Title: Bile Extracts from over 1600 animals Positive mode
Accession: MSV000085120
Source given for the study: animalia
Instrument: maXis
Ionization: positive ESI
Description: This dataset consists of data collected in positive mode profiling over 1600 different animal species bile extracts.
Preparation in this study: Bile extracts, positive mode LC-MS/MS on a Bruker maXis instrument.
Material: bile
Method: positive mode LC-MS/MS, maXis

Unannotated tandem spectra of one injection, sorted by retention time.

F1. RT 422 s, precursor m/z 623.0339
540.0066,100.0
623.0323,81.5
477.9882,34.8
558.0173,27.0
393.9689,22.7
475.9967,21.2
455.9867,19.6
413.9816,12.8
541.0095,11.0
331.9581,10.6
415.9721,10.5
351.9587,9.2
269.9312,7.9
349.9681,7.3
457.9803,6.9
289.9370,6.1
391.9820,5.6
291.9373,5.5

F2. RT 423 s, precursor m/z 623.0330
540.0060,100.0
623.0322,93.5
477.9872,42.1
558.0185,40.4
393.9675,30.5
475.9912,27.7
455.9857,25.7
415.9732,23.8
413.9710,17.2
331.9546,13.7
541.0129,12.3
457.9871,9.2
184.0726,9.1
353.9499,9.0
289.9420,8.6
351.9558,8.6
329.9569,7.8
539.9059,7.8

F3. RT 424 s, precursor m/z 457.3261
457.3269,100.0
184.0728,10.8
246.1024,6.9
217.0408,5.8
439.2776,5.7
253.1508,5.6
169.1027,5.3
337.1787,4.7
229.2067,4.5

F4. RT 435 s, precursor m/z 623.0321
540.0027,100.0
623.0355,96.8
558.0159,36.1
477.9918,35.8
393.9682,26.6
455.9895,25.3
331.9538,18.4
413.9781,17.5
475.9938,17.2
415.9701,16.5
351.9568,14.3
457.9842,10.6
289.9434,9.3
541.0220,7.6
559.0244,7.3
184.0744,7.3
477.9278,7.2
291.9390,6.9

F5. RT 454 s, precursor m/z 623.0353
540.0062,100.0
623.0319,86.2
477.9854,33.6
558.0178,33.1
393.9744,23.3
475.9898,22.6
455.9909,22.4
415.9713,16.5
541.0139,14.8
395.9647,12.6
413.9685,11.3
331.9462,11.3
289.9399,9.8
457.9865,9.5
184.0726,8.9
286.9382,7.6
287.9489,7.2
353.9553,6.7

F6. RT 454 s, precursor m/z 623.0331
540.0060,100.0
623.0311,86.0
477.9874,44.5
558.0192,34.7
393.9702,28.9
475.9945,21.6
455.9906,19.8
415.9727,17.2
541.0073,15.8
184.0705,15.1
413.9730,14.7
331.9466,13.5
457.9795,11.9
287.9487,8.2
351.9634,7.4
125.9936,7.3
289.9492,7.3
353.9526,6.0

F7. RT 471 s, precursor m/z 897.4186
897.4061,100.0
184.0753,50.5
219.0613,24.8
197.0815,24.4
267.1258,14.0
455.1841,12.2
483.2183,7.9
146.9814,7.9
465.2130,7.6
377.1576,6.7
307.1143,6.0
837.3795,6.0
456.1637,5.8
780.5610,5.6
109.0288,5.5
350.1172,5.3
185.0704,4.8
494.2812,4.8

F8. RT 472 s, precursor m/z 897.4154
897.4124,100.0
184.0744,59.5
219.0662,14.6
465.2048,14.2
197.0805,13.1
483.2222,10.4
307.1108,10.1
455.1911,9.0
437.1761,9.0
456.1870,7.6
146.9704,5.9
216.9175,5.7
185.0692,5.6
147.9867,5.2
226.9449,4.9
289.0851,4.9
466.2016,4.8
777.4202,4.7

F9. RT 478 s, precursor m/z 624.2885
622.0285,100.0
540.0076,17.3
558.0170,6.8
477.9835,6.8
475.9917,4.9
455.9905,4.6
393.9645,4.1
545.2540,3.9
415.9686,3.0
413.9774,2.9
351.9587,2.8
331.9518,2.6
605.2730,2.5
541.0012,2.0
184.0739,2.0
289.9366,1.9
290.9245,1.7
457.9751,1.5

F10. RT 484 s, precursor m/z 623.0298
540.0091,100.0
623.0323,89.0
477.9777,37.3
558.0140,35.9
455.9812,30.0
393.9709,25.4
475.9964,21.5
331.9503,16.8
413.9718,16.2
541.0129,14.1
184.0740,13.8
289.9437,9.6
557.9446,9.2
414.9724,8.5
478.9689,8.2
457.9796,8.2
415.9735,8.0
602.0257,7.0

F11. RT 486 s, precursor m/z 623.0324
623.0349,100.0
540.0089,92.2
477.9879,50.8
558.0132,41.5
393.9703,32.3
455.9875,30.6
475.9935,30.2
413.9765,21.2
541.0065,18.1
331.9496,17.8
184.0725,15.9
415.9706,15.2
539.8755,12.9
494.0006,9.8
373.9590,9.6
290.9243,8.6
287.9443,8.5
416.9520,8.4

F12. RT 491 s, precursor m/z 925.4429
925.4398,100.0
922.0089,27.1
465.1984,25.9
483.2207,19.4
810.5986,18.5
395.1687,16.3
184.0689,14.8
146.9783,14.2
197.0772,14.0
923.0048,12.7
307.1096,11.1
267.1133,9.5
219.0598,9.3
811.6078,8.6
751.5198,7.5
377.1619,6.7
268.1232,6.7
837.4004,6.5

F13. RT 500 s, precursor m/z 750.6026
184.0724,100.0
413.2622,78.8
414.2661,27.6
570.5171,9.0
185.0795,8.7
415.2630,6.8
414.1988,4.4
694.5179,3.9
571.3756,3.7
301.1274,3.6
606.5532,3.5
414.1589,2.8
184.0338,2.8
267.2758,2.8
496.3374,2.8
186.0757,2.6
361.3298,2.3
606.5078,2.3

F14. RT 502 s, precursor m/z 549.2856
549.2825,100.0
521.2921,6.0
476.2465,4.8
462.2656,4.5
184.8898,4.1
158.9677,3.8
522.3030,3.4
547.3979,2.9
433.1964,2.8
184.0760,2.7

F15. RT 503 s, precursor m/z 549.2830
549.2841,100.0
521.2786,14.9
447.2023,7.5
435.2444,7.1
522.2876,5.7
436.2599,3.9
476.2425,3.3
461.2242,3.1
448.2151,2.8
520.2036,2.5
521.2080,2.5
436.2278,2.2
434.2203,2.0
520.2368,2.0
463.2334,2.0
522.4030,1.8
184.0724,1.6
433.1587,1.6

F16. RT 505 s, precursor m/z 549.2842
549.2828,100.0
521.2908,14.2
435.2473,9.9
447.2162,9.7
522.2909,5.3
520.2377,4.5
448.2193,3.9
433.2060,3.2
517.2703,3.0
434.2355,2.7
461.2312,2.7
436.2478,2.6
523.2979,2.1
435.2025,1.9
534.2628,1.6
463.2321,1.3
420.2216,1.3
436.1686,1.3

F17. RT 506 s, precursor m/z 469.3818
469.3841,100.0
227.1478,7.7
467.5343,6.1
466.5243,5.1

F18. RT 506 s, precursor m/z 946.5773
810.5981,100.0
146.9832,67.5
811.6003,50.7
751.5189,42.3
808.5714,27.1
627.5257,23.6
752.5162,16.7
605.5475,14.7
184.0736,11.9
628.5322,11.4
605.4908,9.8
813.6522,7.7
628.5730,7.3
812.6188,6.6
749.4722,6.1
606.5272,5.9
606.5648,5.9
757.5135,5.9

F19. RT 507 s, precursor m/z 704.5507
184.0725,100.0
412.2818,54.3
337.2496,41.1
227.1409,17.6
338.2548,15.8
413.2795,13.7
319.2415,13.6
209.1274,13.4
199.1317,10.6
615.2855,10.5
158.0823,9.6
412.2263,8.9
185.0808,8.7
320.2432,8.5
147.1172,7.4
229.1514,7.3
227.1139,7.3
225.1672,6.1

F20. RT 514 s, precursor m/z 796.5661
184.0730,100.0
146.9821,11.9
185.0751,7.9
796.5547,6.8
751.5222,4.9
738.4645,4.3
613.4811,4.3
737.4755,4.3
627.5395,3.7
788.6160,3.6
752.5193,3.0
789.6078,2.8
717.4479,2.5
735.4418,2.5
736.4455,2.3
627.4764,2.3
628.5263,2.0
614.4931,2.0

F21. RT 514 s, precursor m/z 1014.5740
810.5865,100.0
811.5937,56.1
146.9794,46.1
1012.6309,34.1
1011.6203,33.6
751.5345,33.5
812.6182,18.5
1011.5633,15.5
627.5359,14.6
752.5450,14.5
605.5496,12.5
184.0726,12.4
749.4868,12.0
809.5831,9.8
808.6194,9.7
751.4485,9.1
717.4531,9.1
752.4906,8.0

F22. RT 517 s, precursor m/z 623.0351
540.0027,100.0
623.0332,69.1
477.9935,46.0
475.9921,32.7
558.0189,31.0
393.9640,16.1
541.0096,15.8
331.9508,14.5
351.9545,14.4
455.9795,13.7
413.9787,11.0
415.9730,9.8
540.9647,8.7
291.9355,8.2
226.9484,7.7
204.9743,7.2
477.9328,7.0
274.9304,6.9

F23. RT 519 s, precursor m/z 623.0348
623.0365,100.0
540.0040,87.4
477.9911,39.9
393.9682,27.6
455.9892,26.7
558.0135,24.2
476.0036,20.6
415.9704,19.3
331.9522,19.2
291.9360,16.5
351.9580,11.5
413.9833,10.9
478.9937,10.0
184.0632,9.5
541.0102,9.4
216.9217,8.8
289.9417,7.9
247.9330,7.6

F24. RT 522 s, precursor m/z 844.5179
184.0729,100.0
146.9808,33.9
717.4577,17.4
810.5865,16.5
593.4436,11.5
752.5236,9.8
777.5193,9.8
627.5208,9.0
751.5514,7.2
776.5396,7.1
776.4301,6.8
147.9920,6.7
436.8831,6.5
300.8677,6.1
441.3018,5.9
606.5552,5.8
270.9711,5.7
783.5688,5.7

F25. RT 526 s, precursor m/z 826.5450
184.0720,100.0
146.9819,27.3
222.0058,14.6
767.4438,13.7
641.5004,13.2
643.4707,13.0
226.9512,10.7
810.6146,8.3
765.4339,7.6
644.5926,7.3
644.4876,7.1
643.4359,7.0
824.5837,7.0
756.5392,6.1
768.4808,6.1
621.5020,6.0
158.9468,5.8
605.4925,5.6

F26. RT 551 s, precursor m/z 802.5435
184.0720,100.0
146.9772,35.7
619.4617,16.2
802.5480,14.7
200.9554,12.8
226.9553,11.7
620.4624,11.4
185.0806,11.2
326.8940,9.7
597.4886,8.9
270.9798,8.7
216.9218,7.8
743.4515,7.7
336.9290,7.3
619.3726,6.4
489.2427,6.3
186.0769,5.5
388.8591,5.4

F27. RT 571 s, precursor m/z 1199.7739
1199.7749,100.0
1197.7673,8.6
810.6238,3.9
752.5253,2.5
226.9491,2.3
1197.6355,2.1
420.8715,2.0
868.5664,1.8
1197.5742,1.7
243.9398,1.7
579.1282,1.6
1034.8232,1.6
803.5223,1.5
788.4879,1.5

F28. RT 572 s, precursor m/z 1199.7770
1199.7775,100.0
810.5948,5.1
752.5190,3.3
1197.7855,2.0
216.9193,1.6
810.4821,1.3
1017.6855,1.3
566.8489,1.3
1030.7250,1.3
344.8643,1.3
1197.6625,1.3
556.8145,1.3
719.7943,1.3
210.9650,1.2
355.0331,1.2

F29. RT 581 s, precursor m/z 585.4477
585.4526,100.0
216.9241,7.9
529.3802,6.4
176.0668,6.1
226.9498,6.0
583.4973,5.8
158.9595,5.6
190.9183,5.5
333.1572,4.9
583.4125,3.9
290.2031,3.8
530.3971,3.7
134.0063,3.5
247.0114,3.4
175.0388,3.2
529.3195,3.2
309.2122,3.2
566.4153,3.2

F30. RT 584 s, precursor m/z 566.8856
226.9491,100.0
158.9643,77.6
284.2960,11.6
511.3224,7.1
141.0984,5.8
176.0695,5.8
564.3857,5.2
265.9882,5.1
107.9704,5.0
210.1147,5.0
510.3010,5.0
311.2016,4.9
228.9493,4.8
565.2645,4.6

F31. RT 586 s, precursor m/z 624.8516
622.0279,100.0
226.9513,44.9
216.9241,42.4
623.0317,25.2
540.0114,24.1
158.9622,17.8
477.9949,9.6
218.9088,8.7
413.9755,6.5
558.0059,6.0
621.8906,5.9
200.9529,5.5
510.2838,5.1
352.9068,4.7
455.9935,4.7
622.5073,4.5
475.9879,4.3
393.9718,4.3

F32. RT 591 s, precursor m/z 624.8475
622.0255,100.0
226.9498,54.9
216.9227,32.8
158.9661,23.5
623.0239,21.6
540.0050,17.5
218.9195,15.8
477.9939,7.8
558.0346,7.2
539.9404,7.0
475.9891,6.8
622.9769,6.4
539.8936,5.2
558.0067,4.8
134.9971,4.1
621.7820,4.1
393.9280,4.1
413.9995,3.9

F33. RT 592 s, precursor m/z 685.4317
685.4321,100.0
216.9203,0.7

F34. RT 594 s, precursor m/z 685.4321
685.4324,100.0

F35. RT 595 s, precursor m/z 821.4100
685.4312,100.0
686.4378,41.9
216.9205,11.5
687.3986,11.1
687.4401,11.1
685.3347,10.3
226.9480,8.6
752.5098,6.8
157.0806,5.5
693.4388,5.3
146.9877,4.5
362.9185,4.5
752.5596,4.4
158.0950,4.1
569.4634,4.1
752.4673,3.7
685.2316,3.4
158.9413,3.2

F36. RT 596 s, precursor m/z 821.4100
685.4341,100.0
686.4344,58.1
685.3856,36.0
226.9512,29.7
216.9198,28.6
158.9655,22.8
146.9778,15.6
752.5306,15.2
569.4398,12.2
218.9146,12.1
685.3253,11.6
157.0836,11.5
342.8559,7.5
352.8865,7.3
410.8623,6.4
570.4326,6.4
687.4417,6.3
693.4518,5.9

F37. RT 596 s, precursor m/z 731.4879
184.0714,100.0
687.4431,71.2
686.4384,40.2
688.4490,13.2
185.0721,10.6
226.9497,6.8
688.3917,6.0
135.0063,5.0
216.9197,4.8
685.4324,4.6
615.4835,3.7
686.3077,3.6
665.5095,3.5
607.3766,3.2
689.4237,3.1
688.3259,3.0
121.1007,2.7
218.9097,2.7

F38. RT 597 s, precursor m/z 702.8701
226.9501,100.0
158.9608,31.7
184.0705,31.4
700.5607,17.4
699.5743,11.4
362.9355,8.6
699.5146,6.8
134.9998,6.7
294.9318,6.5
216.9167,5.1
200.9583,4.7
176.0661,4.4
218.9185,4.3
228.9521,3.6
161.0207,3.3
327.8313,3.2

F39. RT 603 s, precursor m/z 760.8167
184.0718,100.0
226.9493,97.4
216.9204,49.4
158.9647,19.9
185.0784,18.6
218.9152,15.1
352.8942,15.1
270.9607,13.0
354.8973,11.1
294.9424,10.9
420.8687,7.9
286.9477,7.7
284.9073,7.5
286.9018,7.3
218.8902,7.1
135.0019,6.9
200.9542,6.6
96.0768,6.6

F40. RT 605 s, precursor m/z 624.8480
622.0250,100.0
226.9489,48.7
216.9225,44.9
158.9626,30.5
540.0021,21.3
558.0170,14.3
623.0289,11.1
218.9026,9.7
216.8930,8.5
352.8930,7.4
477.9870,6.8
351.9604,6.8
539.9529,6.2
622.9373,6.2
158.9303,6.0
200.9527,5.8
264.2756,4.9
283.2538,4.9

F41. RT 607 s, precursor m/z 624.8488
622.0327,100.0
216.9224,64.4
226.9509,53.4
158.9646,28.5
540.0116,22.9
623.0389,21.6
621.9062,13.2
218.9195,12.0
477.9783,7.9
200.9493,7.0
393.9697,6.9
455.9864,6.4
227.9613,6.0
557.9780,6.0
331.9555,5.7
283.2704,5.6
290.9154,4.9
352.8868,4.8

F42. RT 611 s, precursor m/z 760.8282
226.9507,100.0
184.0707,62.9
216.9214,41.1
757.6125,30.1
352.8958,20.2
758.6323,19.5
158.9640,14.2
185.0747,12.8
184.0339,11.8
218.9250,10.5
757.5601,9.6
294.9440,9.5
420.8840,9.4
200.9527,9.4
758.5848,8.9
691.5202,8.7
362.9197,6.8
286.9913,6.6

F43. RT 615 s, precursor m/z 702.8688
226.9504,100.0
158.9625,18.2
184.0768,11.0
362.9302,9.2
294.9462,4.1
216.9164,4.0
298.0359,3.7
228.9432,3.6
200.9531,3.1
162.0444,2.6
362.8778,2.4
159.9646,2.4
510.2698,2.2
270.9664,2.2
430.8829,2.0
124.9994,2.0
432.9989,1.9

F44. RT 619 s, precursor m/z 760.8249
226.9487,100.0
184.0732,54.2
216.9219,39.0
352.8928,17.0
158.9633,14.0
218.9212,12.4
420.8866,11.7
362.9279,9.6
294.9324,7.8
494.2577,6.5
134.9998,6.2
218.9001,5.8
430.8878,5.8
284.9135,4.9
422.8915,4.8
200.9578,4.8
693.4862,4.8
353.8955,4.4

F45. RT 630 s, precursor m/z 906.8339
226.9512,100.0
362.9270,40.3
430.9110,19.7
227.9565,12.9
294.9346,11.6
158.9634,11.5
498.8981,11.5
836.6604,9.7
226.8932,6.7
146.9767,5.3
216.9220,4.4
836.5922,3.8
362.8197,3.7
566.8630,3.6
715.1000,3.6
494.2771,3.5
333.1997,3.4
837.7170,3.4

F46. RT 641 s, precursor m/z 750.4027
709.3818,100.0
711.3811,47.0
710.3913,43.1
146.9823,32.4
712.3864,13.8
226.9518,12.8
569.4570,11.5
270.9818,10.9
158.9677,9.1
709.2604,8.7
616.5825,7.9
216.9276,6.9
712.3133,6.0
693.4457,5.7
134.9945,5.4
711.2344,5.3
713.3987,5.1
709.2035,4.5

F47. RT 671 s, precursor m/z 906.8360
226.9512,100.0
430.9069,28.0
362.9255,27.9
294.9407,10.8
498.8961,8.4
158.9642,7.7
498.8534,4.2
228.9644,4.0
492.2746,3.5
134.9948,3.3
216.9218,3.3
566.8923,3.1
298.0242,3.1
270.9790,3.1
298.9635,3.1
164.0356,3.0
634.9034,2.9
499.9237,2.6

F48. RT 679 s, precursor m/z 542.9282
135.0021,100.0
200.9535,22.4
270.9752,15.8
134.0089,8.5
204.0573,8.1
272.0244,5.2
158.9695,5.0
294.6885,5.0
330.2933,4.8
246.9099,4.5

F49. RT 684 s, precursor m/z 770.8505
226.9498,100.0
158.9653,17.6
362.9244,15.8
294.9355,9.2
430.9073,6.2
227.9553,5.9
184.0731,3.7
702.6340,2.7
767.6217,2.3
158.9170,1.7
465.2115,1.7
123.1187,1.6
162.0401,1.6
363.9251,1.6
228.9480,1.5
336.9263,1.5
301.2155,1.5
498.9346,1.5

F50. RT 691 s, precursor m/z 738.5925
670.6088,100.0
671.6078,40.6
672.6256,13.2
670.4949,12.6
226.9496,12.0
158.9608,10.3
270.9780,5.1
362.9305,4.5
135.0050,3.9
329.2245,3.9
369.1974,3.9
430.9035,3.9
176.0665,3.8
334.9489,3.3
533.0216,3.3

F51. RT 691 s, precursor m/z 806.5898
670.6063,100.0
671.6127,39.9
146.9812,38.3
672.6075,18.2
158.9637,17.5
226.9553,16.1
751.5333,15.9
627.5364,13.7
605.5367,11.3
671.4736,10.3
671.5248,9.0
625.5035,8.7
184.0773,8.3
604.5561,7.4
362.9135,7.2
270.9694,7.1
147.9726,6.8
603.5300,6.6

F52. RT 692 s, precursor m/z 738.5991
670.6058,100.0
671.6155,58.9
226.9504,40.3
670.5147,14.6
672.6038,10.7
670.4510,6.1
158.9512,5.2
598.9379,4.7
328.9951,4.5
421.2297,4.3

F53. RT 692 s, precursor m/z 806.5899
670.6091,100.0
671.6143,29.4
146.9819,27.1
226.9471,17.2
627.5353,11.7
625.5108,11.3
605.5415,11.0
672.6147,9.5
751.5331,8.6
184.0671,6.6
627.4919,6.1
464.9114,6.0
135.0048,5.7
672.5484,5.1
674.5998,5.1
158.9637,5.1
802.5342,5.1
619.4790,4.6

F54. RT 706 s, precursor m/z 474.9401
135.0014,100.0
472.2993,24.5
473.3006,13.1
132.9859,10.2
158.9695,9.4
473.2732,8.6
472.1797,6.6
339.0262,6.3
202.9817,6.1
204.0633,6.1
269.0575,5.6
472.5031,5.5
309.1324,5.5

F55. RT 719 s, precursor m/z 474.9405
135.0009,100.0
473.2901,15.1
472.2715,10.5
202.9802,7.1
203.0243,6.8
200.9580,6.8
472.2388,6.4
158.9628,5.7
246.1508,5.5
267.1529,5.4
134.9609,5.3
204.0623,5.2

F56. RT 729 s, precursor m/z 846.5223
146.9813,100.0
595.4703,92.6
778.5402,79.8
719.4591,44.5
720.4670,40.4
779.5404,31.6
780.5425,25.6
596.4768,23.0
573.4754,21.5
597.4731,17.3
216.9180,16.3
200.9508,15.0
226.9519,15.0
721.4631,14.5
226.9399,13.2
158.9610,11.0
184.0680,10.9
720.5151,10.5

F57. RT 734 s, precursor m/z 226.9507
162.9927,100.0
164.9939,28.0
174.9864,10.7
164.0033,8.7
186.0114,7.2
145.9854,4.9
171.0812,4.7
147.0667,4.4
124.9373,4.3

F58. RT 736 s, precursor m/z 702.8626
226.9503,100.0
158.9641,22.3
184.0722,16.9
362.9218,11.9
430.9086,6.3
294.9265,2.6
227.9519,2.0
228.9583,1.3
498.8981,1.1
431.9268,1.1
363.9301,1.1

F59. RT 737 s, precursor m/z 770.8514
226.9508,100.0
158.9633,15.8
362.9263,15.4
430.9091,9.0
227.9561,5.8
184.0715,4.6
294.9354,3.8
498.8960,3.8
200.9464,1.9
431.9070,1.7
228.9533,1.5
362.8478,1.1
159.9718,1.1

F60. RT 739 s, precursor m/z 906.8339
226.9501,100.0
430.9081,32.3
362.9185,28.3
283.0197,23.1
146.9806,18.0
286.9922,14.0
158.9595,13.3
498.8961,10.5
294.9396,9.7
431.9121,8.6
430.8220,8.2
362.8787,7.4
778.5094,6.2
649.5078,5.9
226.8926,5.0
494.2608,4.9
404.8989,4.9
627.5334,4.6
